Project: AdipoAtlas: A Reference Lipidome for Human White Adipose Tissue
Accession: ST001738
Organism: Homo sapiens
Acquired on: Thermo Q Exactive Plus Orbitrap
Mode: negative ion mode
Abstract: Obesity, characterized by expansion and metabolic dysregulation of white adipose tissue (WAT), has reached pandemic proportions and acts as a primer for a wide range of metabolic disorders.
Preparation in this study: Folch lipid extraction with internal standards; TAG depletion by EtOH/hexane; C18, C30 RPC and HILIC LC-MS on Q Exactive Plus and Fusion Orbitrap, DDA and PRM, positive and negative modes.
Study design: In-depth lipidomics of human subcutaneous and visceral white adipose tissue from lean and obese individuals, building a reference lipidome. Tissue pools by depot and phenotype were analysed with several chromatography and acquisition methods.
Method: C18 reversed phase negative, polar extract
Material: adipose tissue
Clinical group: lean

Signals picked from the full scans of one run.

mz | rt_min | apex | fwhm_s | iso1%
620.562 | 19.01 | 4.8e4 | 10 | -
640.552 | 19.01 | 4.0e4 | 9 | -
715.547 | 19.01 | 3.3e4 | 11 | -
134.865 | 19.03 | 6.7e5 | 13 | -
714.544 | 19.04 | 6.7e4 | 12 | -
689.592 | 19.04 | 3.3e4 | 18 | -
991.634 | 19.07 | 6.9e4 | 11 | 61
966.695 | 19.07 | 4.4e4 | 11 | 71
884.600 | 19.08 | 3.3e4 | 9 | 49
923.647 | 19.09 | 2.0e5 | 10 | 55
722.513 | 19.09 | 1.8e5 | 8 | 48
816.613 | 19.09 | 1.7e5 | 14 | 54
858.623 | 19.09 | 1.7e5 | 12 | 54
940.680 | 19.09 | 9.6e4 | 9 | 60
748.528 | 19.09 | 7.5e4 | 9 | 48
662.573 | 19.09 | 4.1e4 | 11 | 57
1059.622 | 19.09 | 3.5e4 | 8 | -
112.986 | 19.11 | 4.2e4 | 4 | -
608.562 | 19.12 | 8.2e4 | 9 | -
858.668 | 19.12 | 3.8e4 | 13 | -
939.603 | 19.13 | 9.6e4 | 13 | 56
873.622 | 19.13 | 4.7e4 | 13 | 23
793.599 | 19.13 | 3.8e4 | 12 | 57
743.604 | 19.14 | 3.9e4 | 12 | 52
226.966 | 19.16 | 1.3e5 | 2 | -
806.592 | 19.18 | 8.1e5 | 18 | -
871.615 | 19.18 | 3.0e5 | 13 | 54
226.966 | 19.18 | 1.4e5 | 3 | -
808.598 | 19.18 | 1.1e5 | 16 | -
969.585 | 19.18 | 9.8e4 | 25 | 32
822.579 | 19.18 | 6.5e4 | 22 | -
962.565 | 19.18 | 3.9e4 | 19 | 51
776.560 | 19.18 | 3.7e4 | 10 | 63
802.597 | 19.18 | 3.4e4 | 15 | -
900.594 | 19.19 | 6.2e5 | 23 | 49
609.556 | 19.20 | 3.4e4 | 11 | 60
132.868 | 19.21 | 1.1e6 | 3 | -
807.595 | 19.21 | 4.1e5 | 16 | -
835.616 | 19.21 | 1.3e5 | 16 | -
753.563 | 19.21 | 1.1e5 | 12 | 29
874.579 | 19.21 | 1.1e5 | 22 | 54
239.059 | 19.21 | 5.9e4 | 8 | -
313.078 | 19.21 | 4.6e4 | 9 | 25
226.966 | 19.25 | 1.4e5 | 3 | -
752.560 | 19.25 | 2.2e5 | 12 | -
898.635 | 19.25 | 5.4e4 | 22 | 38
823.581 | 19.25 | 3.4e4 | 23 | -
132.868 | 19.26 | 9.7e5 | 3 | -
829.644 | 19.26 | 6.7e5 | 21 | 52
134.865 | 19.28 | 5.7e5 | 13 | -
226.966 | 19.28 | 1.6e5 | 3 | -
714.544 | 19.31 | 7.4e4 | 11 | -
744.555 | 19.31 | 7.0e5 | 11 | 42
897.631 | 19.31 | 1.2e5 | 22 | -
812.542 | 19.31 | 1.1e5 | 9 | 49
800.626 | 19.31 | 9.5e4 | 10 | 51
612.557 | 19.31 | 5.7e4 | 9 | 39
132.868 | 19.32 | 1.2e6 | 4 | -
698.513 | 19.35 | 2.0e5 | 8 | 41
968.582 | 19.35 | 1.8e5 | 25 | -
916.680 | 19.35 | 7.9e4 | 9 | 49
724.528 | 19.35 | 5.3e4 | 8 | -
1037.572 | 19.35 | 4.7e4 | 24 | -
942.566 | 19.35 | 3.7e4 | 23 | -
134.865 | 19.36 | 6.3e5 | 6 | -
172.929 | 19.37 | 3.3e4 | 51 | -
965.618 | 19.43 | 4.2e4 | 21 | -
890.566 | 19.43 | 3.3e4 | 25 | -
1036.569 | 19.44 | 7.4e4 | 27 | -
1104.556 | 19.44 | 3.3e4 | 18 | -
248.960 | 19.45 | 9.5e5 | 8 | -
134.865 | 19.45 | 7.1e5 | 6 | -
115.021 | 19.45 | 7.9e4 | 45 | -
105.017 | 19.46 | 7.1e4 | 44 | -
104.021 | 19.46 | 3.5e4 | 45 | -
160.976 | 19.49 | 1.2e5 | 36 | -
624.557 | 19.52 | 1.3e5 | 10 | 44
158.978 | 19.53 | 8.2e5 | 75 | -
778.575 | 19.53 | 2.7e5 | 11 | 47
875.686 | 19.53 | 5.9e4 | 16 | 57
846.563 | 19.53 | 4.8e4 | 11 | -
100.905 | 19.55 | 1.5e5 | 279 | -
296.951 | 19.58 | 3.5e4 | 37 | -
158.978 | 19.59 | 8.9e5 | 5 | -
665.536 | 19.60 | 3.9e4 | 9 | 49
658.517 | 19.62 | 5.7e4 | 9 | 33
372.901 | 19.62 | 5.0e4 | 35 | -
629.492 | 19.62 | 4.9e4 | 9 | 40
683.527 | 19.63 | 2.3e5 | 15 | 46
712.553 | 19.63 | 7.3e4 | 12 | -
716.523 | 19.63 | 3.4e4 | 11 | 54
655.507 | 19.63 | 7.1e4 | 8 | 56
766.539 | 19.63 | 6.9e4 | 9 | -
639.520 | 19.63 | 6.1e4 | 9 | 39
139.007 | 19.64 | 2.9e5 | 99 | -
984.706 | 19.64 | 5.6e4 | 8 | 66
597.566 | 19.64 | 4.3e4 | 9 | -
710.546 | 19.64 | 4.1e4 | 16 | 48
378.918 | 19.65 | 4.9e5 | 35 | -
226.966 | 19.65 | 4.5e5 | 41 | -
146.961 | 19.65 | 1.9e5 | 105 | -
134.865 | 19.66 | 1.1e6 | 13 | -
158.975 | 19.66 | 5.0e5 | 19 | -
100.933 | 19.66 | 2.3e5 | 27 | -
160.976 | 19.66 | 1.4e5 | 19 | -
304.914 | 19.66 | 7.8e4 | 43 | -
116.921 | 19.66 | 5.0e4 | 20 | -
294.953 | 19.68 | 2.3e5 | 37 | 15
288.936 | 19.68 | 5.4e4 | 37 | -
316.948 | 19.69 | 1.1e6 | 36 | -
310.931 | 19.69 | 5.0e5 | 36 | 6
115.921 | 19.69 | 3.9e5 | 27 | -
446.906 | 19.69 | 3.0e5 | 33 | -
362.941 | 19.69 | 2.8e5 | 36 | 13
527.447 | 19.69 | 1.2e5 | 11 | 43
596.562 | 19.69 | 1.1e5 | 10 | -
709.543 | 19.69 | 1.0e5 | 15 | -
440.889 | 19.69 | 7.3e4 | 31 | -
227.967 | 19.69 | 7.1e4 | 37 | -
682.531 | 19.69 | 7.0e4 | 15 | -
430.928 | 19.69 | 6.6e4 | 34 | -
657.513 | 19.69 | 5.9e4 | 15 | -
806.647 | 19.69 | 5.0e4 | 15 | -
767.542 | 19.69 | 4.1e4 | 8 | -
379.922 | 19.69 | 3.7e4 | 33 | -
191.946 | 19.69 | 3.7e4 | 34 | -
402.885 | 19.69 | 3.9e4 | 36 | -
243.947 | 19.69 | 3.9e4 | 36 | -
186.929 | 19.71 | 1.1e5 | 39 | -
376.903 | 19.71 | 4.1e4 | 23 | -
134.865 | 19.72 | 1.0e6 | 4 | -
639.568 | 19.72 | 1.0e5 | 12 | 41
240.929 | 19.72 | 6.3e4 | 35 | -
159.975 | 19.72 | 5.8e4 | 21 | -
468.896 | 19.72 | 5.7e4 | 33 | -
384.935 | 19.73 | 5.7e5 | 34 | -
520.910 | 19.73 | 2.4e5 | 29 | 10
100.904 | 19.73 | 1.1e5 | 285 | -
452.923 | 19.74 | 4.4e5 | 31 | 8
612.549 | 19.74 | 3.7e5 | 10 | 44
102.957 | 19.74 | 2.4e5 | 37 | -
582.881 | 19.74 | 1.4e5 | 29 | -
322.904 | 19.74 | 8.5e4 | 34 | -
656.885 | 19.74 | 6.9e4 | 18 | -
650.868 | 19.74 | 6.8e4 | 21 | -
300.902 | 19.74 | 5.8e4 | 34 | -
390.892 | 19.74 | 5.7e4 | 29 | -
436.877 | 19.74 | 4.9e4 | 19 | -
400.909 | 19.74 | 4.4e4 | 35 | -
536.884 | 19.74 | 4.0e4 | 24 | -
724.872 | 19.74 | 3.7e4 | 12 | -
458.879 | 19.74 | 3.6e4 | 26 | -
588.897 | 19.75 | 1.5e5 | 22 | 11
805.645 | 19.75 | 9.3e4 | 14 | -
675.612 | 19.75 | 7.1e4 | 18 | 32
332.922 | 19.75 | 5.5e4 | 34 | -
508.876 | 19.75 | 5.2e4 | 35 | -
718.855 | 19.75 | 4.8e4 | 11 | -
333.938 | 19.75 | 4.2e4 | 22 | -
424.911 | 19.75 | 3.6e4 | 32 | -
576.864 | 19.76 | 4.3e4 | 29 | -
148.950 | 19.76 | 3.5e4 | 36 | -
104.954 | 19.76 | 8.9e4 | 36 | -
368.889 | 19.76 | 7.5e4 | 23 | -
317.951 | 19.76 | 6.6e4 | 36 | -
254.917 | 19.77 | 1.2e5 | 37 | -
578.869 | 19.77 | 4.6e4 | 18 | -
625.587 | 19.77 | 3.5e4 | 10 | -
514.893 | 19.78 | 2.1e5 | 31 | 10
129.976 | 19.78 | 1.5e5 | 37 | -
674.609 | 19.78 | 1.4e5 | 19 | -
442.894 | 19.78 | 8.1e4 | 24 | -
504.864 | 19.78 | 4.4e4 | 20 | -
566.903 | 19.78 | 3.9e4 | 10 | -
385.939 | 19.78 | 3.8e4 | 31 | -
134.865 | 19.79 | 1.0e6 | 5 | -
374.906 | 19.79 | 1.1e5 | 24 | -
510.881 | 19.79 | 6.6e4 | 20 | -
498.916 | 19.79 | 4.7e4 | 23 | -
197.963 | 19.79 | 3.4e4 | 24 | -
316.887 | 19.79 | 3.3e4 | 33 | -
352.912 | 19.79 | 3.3e4 | 22 | -
238.932 | 19.81 | 1.8e5 | 35 | -
817.644 | 19.82 | 3.7e5 | 16 | 50
885.631 | 19.82 | 8.2e4 | 13 | 51
742.539 | 19.82 | 4.7e4 | 9 | 39
170.944 | 19.82 | 4.6e4 | 35 | -
953.618 | 19.82 | 3.8e4 | 15 | -
160.976 | 19.83 | 1.3e5 | 5 | -
648.594 | 19.84 | 8.8e4 | 11 | 55
728.560 | 19.90 | 1.1e6 | 11 | 45
134.865 | 19.90 | 1.1e6 | 10 | -
664.589 | 19.90 | 2.2e5 | 11 | 43
796.547 | 19.90 | 2.2e5 | 12 | 49
1016.725 | 19.90 | 9.6e4 | 9 | 68
778.576 | 19.90 | 9.3e4 | 10 | 48
864.534 | 19.90 | 9.0e4 | 11 | 53
932.522 | 19.90 | 5.3e4 | 11 | 56
654.560 | 19.90 | 5.1e4 | 10 | -
979.634 | 19.90 | 4.7e4 | 15 | -
